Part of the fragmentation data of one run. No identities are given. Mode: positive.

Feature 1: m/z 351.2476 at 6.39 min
98.983 = 2.37 / 125.003 = 2.93 / 143.117 = 2.55 / 148.993 = 2.19 / 149.020 = 4.97 /
172.954 = 2.40 / 184.075 = 16.44 / 225.152 = 2.16 / 227.199 = 8.12 / 228.197 = 4.79 /
238.241 = 2.91 / 264.263 = 6.44 / 265.272 = 3.05 / 320.233 = 2.37 / 320.307 = 2.82 /
321.298 = 2.28 / 349.234 = 2.49 / 351.248 = 100.00

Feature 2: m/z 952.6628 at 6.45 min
104.107 = 20.64 / 487.278 = 42.55 / 488.283 = 11.37 / 546.351 = 100.00 / 547.354 = 29.20 /
548.357 = 4.96

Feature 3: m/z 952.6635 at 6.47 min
104.106 = 46.12 / 184.075 = 6.30 / 339.288 = 5.11 / 487.279 = 57.47 / 488.275 = 12.48 /
489.267 = 5.05 / 518.302 = 4.48 / 524.369 = 6.24 / 546.350 = 100.00 / 547.364 = 33.33

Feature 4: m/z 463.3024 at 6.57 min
121.099 = 1.53 / 126.021 = 1.42 / 133.100 = 1.50 / 135.113 = 1.12 / 147.121 = 1.63 /
171.069 = 2.21 / 184.066 = 1.25 / 185.135 = 1.16 / 199.096 = 2.13 / 201.166 = 1.40 /
208.058 = 1.25 / 215.092 = 2.66 / 294.274 = 3.04 / 294.313 = 13.82 / 312.320 = 2.78 /
337.164 = 3.92 / 392.291 = 1.35 / 463.302 = 100.00

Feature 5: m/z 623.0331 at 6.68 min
287.948 = 5.50 / 290.925 = 9.22 / 291.940 = 5.62 / 331.955 = 9.19 / 351.958 = 8.58 /
353.956 = 6.01 / 393.969 = 18.57 / 395.962 = 5.52 / 413.977 = 14.58 / 415.968 = 15.52 /
455.984 = 18.24 / 457.983 = 5.45 / 475.994 = 24.96 / 477.989 = 43.54 / 540.005 = 91.71 /
541.001 = 14.30 / 558.015 = 36.58 / 623.031 = 100.00

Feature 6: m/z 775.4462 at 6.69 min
159.005 = 43.33 / 160.017 = 7.72 / 184.071 = 11.63 / 185.078 = 4.56 / 263.198 = 7.87 /
313.176 = 51.22 / 314.185 = 7.95 / 315.178 = 5.72 / 399.216 = 100.00 / 400.217 = 14.69 /
401.208 = 4.78 / 401.232 = 4.48 / 402.212 = 4.10 / 481.290 = 4.67 / 771.486 = 5.16

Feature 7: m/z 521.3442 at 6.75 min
104.106 = 13.75 / 121.100 = 4.05 / 124.996 = 4.76 / 148.006 = 5.43 / 184.072 = 100.00 /
460.263 = 4.42 / 521.344 = 61.96

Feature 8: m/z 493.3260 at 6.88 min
104.088 = 1.47 / 104.112 = 2.65 / 109.102 = 3.16 / 112.092 = 1.43 / 128.117 = 1.45 /
149.131 = 2.65 / 157.110 = 1.45 / 184.073 = 22.80 / 185.130 = 1.49 / 307.041 = 1.78 /
313.281 = 2.31 / 381.183 = 1.43 / 389.242 = 1.71 / 395.311 = 1.53 / 490.368 = 2.82 /
491.318 = 3.08 / 491.359 = 3.51 / 493.325 = 100.00

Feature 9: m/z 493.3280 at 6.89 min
104.108 = 9.03 / 124.989 = 1.26 / 149.101 = 1.48 / 184.074 = 25.85 / 192.084 = 1.45 /
229.187 = 1.98 / 231.093 = 1.34 / 232.147 = 1.39 / 277.256 = 1.37 / 313.268 = 2.03 /
346.301 = 1.50 / 351.302 = 1.78 / 366.231 = 1.30 / 369.335 = 1.34 / 490.358 = 2.71 /
490.380 = 2.80 / 491.358 = 2.58 / 493.327 = 100.00

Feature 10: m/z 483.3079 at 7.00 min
95.089 = 0.88 / 133.101 = 1.74 / 184.071 = 1.33 / 205.205 = 0.74 / 207.120 = 1.09 /
213.160 = 0.91 / 222.057 = 1.33 / 245.193 = 0.80 / 255.175 = 0.90 / 310.310 = 0.82 /
341.303 = 0.77 / 443.300 = 0.93 / 480.354 = 0.89 / 480.387 = 1.70 / 481.281 = 0.76 /
481.358 = 1.34 / 481.404 = 1.39 / 483.307 = 100.00

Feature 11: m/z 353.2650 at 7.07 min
95.076 = 5.89 / 97.038 = 4.93 / 101.039 = 7.30 / 124.964 = 4.67 / 124.985 = 7.68 /
125.004 = 10.05 / 131.002 = 5.57 / 131.089 = 4.93 / 184.038 = 4.86 / 184.072 = 100.00 /
185.084 = 10.57 / 240.262 = 7.30 / 256.260 = 8.90 / 264.262 = 48.27 / 265.265 = 15.55 /
266.281 = 5.44 / 322.319 = 4.86 / 351.263 = 4.86

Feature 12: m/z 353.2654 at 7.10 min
105.072 = 5.17 / 110.096 = 7.58 / 125.003 = 10.82 / 133.065 = 7.03 / 137.060 = 5.03 /
164.155 = 5.24 / 165.080 = 4.89 / 184.073 = 100.00 / 184.853 = 5.03 / 185.071 = 7.37 /
251.075 = 4.96 / 264.267 = 66.21 / 265.268 = 17.30 / 269.079 = 5.44 / 323.323 = 6.20 /
328.157 = 7.72 / 335.191 = 5.65 / 338.317 = 5.72

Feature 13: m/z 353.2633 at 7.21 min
125.000 = 17.16 / 157.107 = 5.59 / 180.061 = 4.30 / 184.016 = 4.45 / 184.075 = 100.00 /
185.075 = 7.52 / 256.247 = 5.64 / 256.272 = 4.80 / 264.266 = 35.30 / 265.273 = 11.08 /
279.242 = 5.14 / 322.325 = 4.65 / 351.206 = 4.15 / 351.236 = 4.75

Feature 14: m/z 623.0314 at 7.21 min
125.993 = 7.29 / 269.939 = 8.55 / 287.949 = 6.73 / 289.943 = 10.43 / 291.936 = 7.33 /
331.951 = 14.59 / 351.959 = 9.51 / 393.969 = 25.61 / 413.972 = 17.51 / 415.966 = 13.76 /
455.987 = 24.22 / 457.987 = 11.47 / 475.995 = 19.95 / 477.988 = 36.46 / 540.005 = 100.00 /
541.009 = 13.44 / 558.014 = 32.54 / 623.032 = 95.68

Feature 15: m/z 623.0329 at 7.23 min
290.930 = 6.70 / 291.940 = 5.20 / 331.951 = 12.72 / 351.966 = 10.08 / 353.954 = 10.84 /
393.968 = 20.52 / 395.967 = 5.91 / 413.975 = 14.78 / 415.968 = 16.42 / 455.988 = 23.61 /
457.982 = 9.52 / 475.992 = 24.13 / 477.987 = 37.14 / 478.961 = 5.26 / 540.003 = 100.00 /
541.010 = 13.66 / 558.008 = 26.37 / 623.028 = 82.73

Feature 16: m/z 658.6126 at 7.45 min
149.061 = 12.01 / 163.110 = 5.44 / 184.073 = 16.03 / 264.271 = 8.54 / 267.101 = 11.26 /
267.127 = 25.07 / 301.140 = 6.37 / 323.183 = 27.29 / 325.196 = 5.76 / 339.292 = 6.25 /
351.227 = 23.02 / 352.226 = 6.06 / 358.139 = 5.14 / 415.169 = 6.43 / 463.306 = 6.31 /
471.240 = 12.07 / 528.296 = 5.51 / 658.614 = 100.00

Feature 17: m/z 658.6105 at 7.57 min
168.074 = 4.59 / 184.074 = 5.09 / 209.129 = 3.93 / 264.269 = 4.37 / 301.114 = 3.82 /
301.209 = 3.93 / 341.305 = 4.26 / 352.228 = 4.43 / 399.123 = 4.37 / 403.167 = 3.93 /
443.250 = 4.32 / 479.320 = 5.09 / 544.286 = 7.19 / 658.612 = 100.00

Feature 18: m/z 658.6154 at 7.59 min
135.006 = 54.28 / 184.075 = 100.00 / 264.265 = 36.73 / 301.143 = 37.54 / 301.210 = 35.51 /
332.217 = 27.34 / 354.178 = 28.97 / 373.291 = 28.15 / 478.310 = 28.15 / 485.353 = 28.15 /
544.255 = 27.75 / 625.363 = 32.23 / 656.307 = 29.37

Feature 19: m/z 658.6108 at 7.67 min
147.992 = 3.30 / 184.056 = 5.13 / 184.076 = 7.29 / 203.108 = 3.01 / 261.082 = 3.14 /
301.212 = 3.38 / 327.224 = 3.46 / 329.251 = 3.87 / 335.166 = 3.10 / 337.181 = 3.18 /
355.193 = 20.48 / 356.200 = 8.11 / 373.274 = 2.97 / 377.237 = 13.32 / 378.246 = 5.62 /
561.318 = 3.26 / 656.446 = 4.72 / 658.609 = 100.00

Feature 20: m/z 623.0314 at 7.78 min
204.974 = 9.05 / 264.269 = 7.34 / 289.932 = 7.84 / 331.949 = 10.50 / 351.959 = 11.46 /
373.956 = 7.52 / 393.967 = 25.50 / 413.975 = 15.50 / 415.973 = 17.47 / 455.985 = 23.16 /
457.983 = 12.24 / 475.997 = 31.58 / 477.991 = 47.93 / 539.884 = 8.75 / 540.003 = 100.00 /
541.010 = 15.32 / 558.014 = 34.68 / 623.035 = 89.29

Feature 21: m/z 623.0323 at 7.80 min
125.994 = 7.85 / 289.944 = 9.13 / 290.928 = 7.49 / 291.935 = 12.22 / 331.954 = 15.69 /
333.949 = 6.76 / 351.961 = 9.36 / 393.967 = 28.81 / 413.979 = 23.62 / 415.967 = 17.74 /
455.981 = 22.13 / 475.990 = 27.37 / 477.988 = 50.36 / 478.985 = 7.90 / 539.998 = 89.57 /
541.007 = 14.48 / 558.018 = 43.10 / 623.031 = 100.00

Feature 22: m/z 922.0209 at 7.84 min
173.124 = 6.35 / 184.048 = 6.03 / 184.075 = 18.10 / 200.952 = 6.90 / 255.208 = 5.41 /
270.970 = 7.60 / 437.182 = 6.19 / 457.312 = 5.49 / 538.794 = 5.33 / 544.266 = 9.01 /
922.010 = 100.00

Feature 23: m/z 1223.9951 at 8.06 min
423.321 = 100.00 / 424.325 = 28.49 / 425.329 = 4.63 / 441.332 = 29.59 / 442.336 = 7.76

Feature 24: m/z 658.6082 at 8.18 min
138.063 = 2.11 / 179.061 = 2.49 / 184.070 = 5.62 / 200.946 = 3.06 / 226.948 = 2.40 /
255.164 = 2.24 / 473.299 = 2.11 / 550.274 = 2.49 / 600.420 = 2.33 / 614.301 = 2.43 /
658.612 = 100.00

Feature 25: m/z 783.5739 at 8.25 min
184.072 = 25.81 / 301.135 = 6.81 / 393.295 = 100.00 / 394.301 = 20.50 / 395.305 = 4.08 /
413.264 = 64.45 / 414.266 = 13.88

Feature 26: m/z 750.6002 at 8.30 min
184.071 = 7.09 / 301.134 = 7.21 / 413.263 = 100.00 / 414.266 = 28.32 / 415.276 = 5.56 /
570.519 = 11.24

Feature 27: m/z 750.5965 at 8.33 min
184.074 = 10.27 / 216.921 = 4.52 / 226.943 = 5.04 / 301.136 = 11.35 / 302.138 = 4.63 /
310.306 = 5.70 / 413.263 = 100.00 / 414.263 = 25.10 / 570.519 = 29.61 / 694.513 = 17.94

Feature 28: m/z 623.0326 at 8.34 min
245.936 = 10.10 / 264.270 = 12.25 / 265.261 = 8.25 / 290.912 = 8.51 / 331.943 = 13.24 /
349.957 = 8.32 / 393.975 = 21.08 / 395.963 = 10.32 / 413.972 = 11.51 / 415.970 = 13.84 /
455.992 = 18.75 / 475.990 = 23.42 / 477.989 = 40.35 / 539.934 = 15.42 / 540.005 = 100.00 /
541.010 = 10.76 / 558.017 = 31.22 / 623.031 = 78.92

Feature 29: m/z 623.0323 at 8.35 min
264.270 = 8.61 / 267.945 = 8.48 / 289.942 = 7.64 / 331.952 = 15.99 / 393.970 = 27.28 /
395.968 = 7.38 / 411.985 = 7.47 / 413.958 = 11.77 / 413.985 = 15.11 / 415.971 = 18.06 /
455.988 = 23.33 / 475.997 = 35.76 / 477.989 = 40.22 / 478.988 = 9.05 / 540.006 = 99.93 /
540.993 = 10.55 / 558.017 = 25.26 / 623.030 = 100.00

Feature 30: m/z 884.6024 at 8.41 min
121.106 = 4.78 / 158.964 = 13.89 / 184.073 = 14.94 / 200.953 = 17.30 / 216.919 = 6.20 /
226.949 = 7.86 / 258.117 = 4.12 / 300.298 = 5.05 / 412.859 = 3.85 / 540.916 = 4.23 /
542.886 = 4.01 / 570.533 = 4.94 / 696.604 = 3.85 / 884.614 = 100.00

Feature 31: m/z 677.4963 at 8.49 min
184.074 = 10.16 / 199.067 = 2.08 / 200.951 = 12.12 / 216.919 = 2.19 / 217.076 = 2.63 /
226.963 = 3.12 / 256.133 = 3.17 / 270.965 = 2.57 / 282.271 = 2.11 / 287.154 = 2.77 /
289.158 = 2.68 / 304.031 = 2.17 / 312.013 = 2.11 / 336.932 = 4.24 / 348.973 = 2.02 /
674.481 = 2.28 / 675.533 = 3.81 / 677.495 = 100.00

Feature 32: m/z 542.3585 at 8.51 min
117.065 = 10.47 / 121.064 = 7.38 / 127.032 = 4.86 / 135.004 = 7.76 / 158.961 = 6.50 /
199.096 = 5.87 / 200.952 = 16.35 / 238.089 = 22.20 / 238.122 = 79.74 / 239.123 = 13.94 /
260.101 = 74.51 / 261.110 = 21.51 / 271.152 = 7.26 / 293.130 = 7.13 / 305.186 = 4.86 /
419.309 = 5.68 / 540.540 = 22.72 / 542.354 = 100.00

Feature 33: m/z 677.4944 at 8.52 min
112.047 = 1.44 / 158.964 = 2.10 / 171.062 = 1.46 / 184.071 = 4.63 / 200.950 = 6.52 /
215.085 = 1.90 / 218.921 = 1.61 / 264.262 = 2.31 / 266.865 = 1.55 / 287.144 = 1.53 /
291.154 = 1.46 / 339.276 = 1.57 / 394.267 = 1.81 / 414.261 = 1.72 / 674.494 = 2.58 /
675.452 = 1.59 / 675.524 = 1.46 / 677.497 = 100.00

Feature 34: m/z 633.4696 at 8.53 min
226.941 = 3.56 / 250.255 = 3.41 / 252.264 = 6.90 / 264.267 = 59.96 / 265.264 = 4.62 /
282.277 = 12.92 / 354.368 = 2.88 / 631.458 = 4.04 / 633.464 = 100.00

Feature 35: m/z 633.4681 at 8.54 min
158.964 = 2.88 / 226.950 = 5.94 / 250.253 = 5.86 / 252.268 = 13.09 / 264.267 = 67.48 /
265.272 = 5.88 / 282.276 = 11.86 / 618.620 = 3.36 / 633.470 = 100.00

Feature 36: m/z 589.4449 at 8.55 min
107.957 = 1.30 / 111.044 = 1.43 / 127.032 = 1.69 / 135.001 = 2.85 / 153.033 = 1.35 /
158.967 = 2.85 / 171.067 = 1.59 / 188.059 = 1.39 / 199.092 = 1.75 / 200.944 = 2.19 /
209.120 = 1.71 / 249.140 = 1.75 / 335.216 = 1.50 / 337.150 = 1.28 / 463.303 = 2.02 /
587.428 = 2.39 / 587.566 = 2.03 / 589.441 = 100.00

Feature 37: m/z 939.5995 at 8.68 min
135.008 = 0.91 / 158.900 = 0.64 / 158.965 = 0.71 / 184.076 = 0.83 / 200.945 = 1.21 /
219.178 = 0.77 / 226.949 = 1.54 / 270.974 = 0.92 / 306.982 = 0.65 / 415.316 = 1.23 /
473.228 = 0.76 / 528.321 = 1.01 / 621.470 = 0.68 / 639.416 = 0.82 / 659.584 = 0.96 /
661.409 = 2.20 / 937.559 = 2.29 / 939.596 = 100.00

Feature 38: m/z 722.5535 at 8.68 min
134.999 = 2.82 / 184.030 = 1.65 / 184.072 = 5.92 / 185.074 = 2.49 / 200.952 = 3.04 /
206.900 = 1.72 / 244.980 = 1.56 / 301.139 = 3.17 / 353.157 = 1.83 / 429.336 = 1.52 /
448.926 = 1.74 / 460.257 = 1.50 / 539.519 = 1.74 / 542.492 = 2.09 / 544.483 = 1.70 /
666.470 = 2.49 / 719.350 = 1.65 / 722.548 = 100.00

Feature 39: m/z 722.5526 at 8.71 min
134.993 = 5.55 / 135.006 = 5.66 / 146.978 = 5.25 / 184.072 = 37.21 / 200.949 = 11.93 /
216.923 = 7.75 / 218.909 = 5.73 / 226.952 = 7.45 / 294.918 = 5.66 / 301.139 = 15.92 /
302.141 = 6.08 / 441.295 = 11.03 / 442.281 = 9.66 / 542.478 = 7.51 / 606.568 = 5.07 /
685.447 = 5.49 / 719.528 = 6.74 / 722.557 = 100.00

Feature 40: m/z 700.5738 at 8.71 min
158.961 = 4.55 / 184.072 = 54.74 / 200.954 = 5.75 / 216.927 = 6.37 / 226.922 = 4.21 /
226.952 = 12.08 / 252.273 = 9.03 / 264.268 = 100.00 / 265.273 = 21.63 / 266.280 = 5.78 /
282.279 = 14.65 / 520.497 = 8.45

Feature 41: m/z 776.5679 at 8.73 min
146.989 = 0.86 / 158.950 = 1.27 / 184.072 = 12.54 / 190.922 = 0.85 / 200.937 = 0.89 /
200.954 = 1.44 / 216.919 = 0.96 / 226.950 = 2.67 / 242.935 = 1.06 / 339.293 = 1.74 /
346.265 = 0.93 / 436.867 = 0.93 / 441.290 = 2.32 / 442.299 = 0.93 / 496.292 = 0.80 /
496.325 = 1.94 / 758.576 = 0.91 / 776.566 = 100.00

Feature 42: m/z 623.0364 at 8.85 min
158.966 = 8.25 / 216.922 = 19.80 / 226.950 = 19.48 / 331.950 = 13.92 / 333.946 = 15.50 /
343.223 = 14.98 / 351.967 = 16.46 / 393.972 = 23.87 / 413.968 = 15.50 / 415.964 = 15.19 /
416.962 = 12.23 / 455.990 = 20.43 / 457.985 = 14.71 / 475.986 = 23.60 / 477.992 = 42.40 /
540.006 = 100.00 / 558.015 = 37.85 / 623.032 = 89.53

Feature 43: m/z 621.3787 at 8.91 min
263.190 = 4.42 / 313.179 = 100.00 / 314.182 = 9.81 / 315.179 = 6.74 / 331.957 = 4.51 /
343.205 = 5.02 / 393.972 = 6.87 / 455.985 = 4.51 / 477.986 = 7.99 / 540.011 = 23.67 /
553.392 = 46.26 / 554.393 = 11.33 / 558.002 = 9.56

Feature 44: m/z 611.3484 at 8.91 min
135.004 = 4.03 / 200.908 = 4.06 / 200.955 = 8.52 / 263.195 = 8.04 / 283.266 = 7.92 /
313.180 = 100.00 / 314.179 = 15.83 / 545.253 = 4.03 / 553.390 = 34.89 / 554.394 = 19.53 /
555.398 = 4.91 / 609.323 = 4.36

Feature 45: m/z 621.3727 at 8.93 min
216.925 = 7.01 / 263.183 = 6.41 / 264.263 = 5.25 / 313.180 = 100.00 / 314.184 = 18.51 /
315.171 = 6.01 / 343.211 = 11.93 / 477.990 = 9.74 / 485.357 = 5.58 / 540.006 = 28.66 /
541.000 = 6.01 / 553.386 = 66.31 / 554.273 = 5.71 / 554.396 = 32.03 / 555.393 = 12.13 /
558.019 = 7.28 / 618.481 = 7.14 / 619.478 = 14.51

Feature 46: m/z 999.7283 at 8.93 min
216.922 = 4.64 / 263.203 = 5.15 / 270.983 = 6.85 / 313.177 = 64.79 / 314.176 = 11.05 /
315.178 = 5.85 / 553.390 = 100.00 / 554.304 = 4.45 / 554.396 = 23.54 / 555.387 = 6.60 /
995.629 = 4.00 / 996.627 = 4.36

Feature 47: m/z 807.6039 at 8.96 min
415.294 = 100.00 / 416.297 = 29.61 / 433.304 = 31.10 / 434.309 = 10.77

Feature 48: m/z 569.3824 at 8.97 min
158.960 = 8.53 / 226.951 = 9.85 / 227.948 = 2.51 / 242.925 = 1.91 / 264.271 = 1.71 /
329.173 = 3.55 / 331.168 = 1.99 / 401.186 = 5.08 / 402.204 = 1.66 / 567.391 = 1.86 /
567.422 = 2.68 / 569.383 = 100.00

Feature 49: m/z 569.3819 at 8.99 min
158.956 = 20.18 / 176.063 = 7.75 / 200.956 = 8.45 / 226.948 = 81.70 / 283.273 = 7.85 /
285.302 = 7.85 / 308.864 = 6.96 / 499.382 = 8.94 / 566.563 = 12.33 / 566.610 = 11.63 /
567.327 = 7.66 / 567.385 = 7.16 / 567.438 = 10.73 / 567.478 = 7.26 / 569.385 = 100.00

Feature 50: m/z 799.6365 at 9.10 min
405.311 = 40.19 / 406.314 = 13.77 / 417.309 = 100.00 / 418.310 = 32.59 / 419.319 = 6.98 /
423.319 = 12.13 / 424.325 = 5.22 / 435.322 = 32.45 / 436.330 = 7.94 / 458.331 = 4.12

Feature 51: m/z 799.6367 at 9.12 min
184.070 = 4.39 / 216.924 = 5.54 / 226.952 = 6.26 / 405.312 = 35.60 / 406.313 = 10.71 /
415.299 = 5.36 / 417.226 = 4.55 / 417.310 = 100.00 / 418.254 = 4.86 / 418.313 = 27.32 /
423.322 = 24.22 / 424.327 = 4.53 / 435.323 = 26.81 / 436.325 = 11.47

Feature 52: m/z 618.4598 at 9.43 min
216.920 = 8.69 / 226.946 = 5.98 / 335.248 = 12.65 / 336.266 = 7.83 / 391.989 = 5.37 /
393.968 = 9.64 / 413.979 = 6.68 / 475.980 = 6.68 / 477.977 = 10.69 / 539.992 = 20.68 /
558.026 = 5.77 / 560.371 = 9.23 / 560.503 = 100.00 / 561.505 = 47.58 / 615.451 = 9.14 /
615.491 = 25.00 / 616.507 = 13.10 / 618.461 = 6.17

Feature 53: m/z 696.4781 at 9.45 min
216.917 = 7.91 / 218.888 = 4.60 / 218.923 = 6.88 / 226.946 = 9.88 / 227.958 = 4.77 /
252.232 = 4.21 / 252.262 = 8.12 / 264.260 = 33.01 / 265.270 = 7.31 / 282.277 = 10.78 /
457.246 = 7.95 / 560.500 = 100.00 / 561.406 = 4.94 / 561.495 = 31.98 / 562.496 = 11.47 /
563.522 = 4.30 / 569.401 = 4.73

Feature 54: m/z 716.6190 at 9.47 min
158.961 = 1.76 / 174.942 = 1.21 / 175.024 = 0.87 / 200.957 = 1.06 / 216.918 = 1.04 /
226.936 = 2.01 / 232.900 = 1.15 / 293.169 = 0.97 / 299.108 = 1.11 / 354.890 = 1.01 /
404.809 = 0.89 / 434.274 = 1.17 / 452.863 = 0.89 / 560.493 = 1.83 / 586.529 = 1.71 /
699.154 = 0.95 / 713.496 = 1.00 / 716.615 = 100.00

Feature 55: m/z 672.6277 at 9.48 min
158.959 = 11.57 / 159.971 = 5.29 / 165.017 = 5.36 / 200.953 = 12.18 / 206.892 = 5.44 /
208.880 = 6.21 / 216.905 = 9.89 / 216.924 = 22.30 / 226.951 = 23.75 / 270.977 = 9.12 /
284.913 = 7.51 / 293.166 = 5.36 / 575.466 = 5.52 / 615.514 = 6.05 / 629.371 = 8.04 /
669.577 = 5.75 / 670.554 = 6.21 / 672.624 = 100.00

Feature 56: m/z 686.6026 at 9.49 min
158.960 = 2.15 / 175.000 = 1.87 / 206.890 = 1.47 / 216.921 = 9.53 / 218.919 = 4.53 /
226.869 = 1.72 / 226.947 = 10.64 / 246.190 = 1.49 / 420.283 = 1.68 / 560.502 = 7.86 /
561.507 = 1.94 / 616.488 = 2.38 / 617.367 = 1.51 / 683.537 = 2.79 / 684.426 = 3.02 /
686.602 = 100.00

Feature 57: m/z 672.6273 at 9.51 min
121.102 = 3.45 / 158.967 = 7.49 / 200.947 = 8.36 / 216.924 = 6.62 / 218.920 = 3.54 /
226.951 = 9.05 / 270.975 = 3.22 / 272.985 = 3.54 / 325.215 = 4.09 / 436.920 = 3.08 /
672.620 = 100.00

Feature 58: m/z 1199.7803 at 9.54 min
219.175 = 2.69 / 359.007 = 1.90 / 410.855 = 3.26 / 729.297 = 2.15 / 800.616 = 2.04 /
922.595 = 1.93 / 1197.756 = 5.15 / 1199.784 = 100.00

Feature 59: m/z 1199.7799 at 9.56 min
135.009 = 5.37 / 163.118 = 5.45 / 216.929 = 10.58 / 226.952 = 11.47 / 260.141 = 5.45 /
294.944 = 8.02 / 352.895 = 6.49 / 406.391 = 5.53 / 412.843 = 9.30 / 420.869 = 6.74 /
470.789 = 5.85 / 548.814 = 9.22 / 672.635 = 6.90 / 725.575 = 6.26 / 767.806 = 5.85 /
1197.773 = 12.35 / 1199.778 = 100.00

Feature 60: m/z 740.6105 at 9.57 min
216.919 = 8.40 / 226.953 = 5.32 / 672.523 = 7.62 / 672.627 = 100.00 / 673.634 = 45.21 /
674.623 = 13.65

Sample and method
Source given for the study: animalia
Acquired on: maXis
Preparation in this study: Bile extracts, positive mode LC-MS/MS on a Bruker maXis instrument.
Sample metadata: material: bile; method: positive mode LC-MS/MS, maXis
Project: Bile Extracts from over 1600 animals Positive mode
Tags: Bile Acids, Animals, Bile Salts
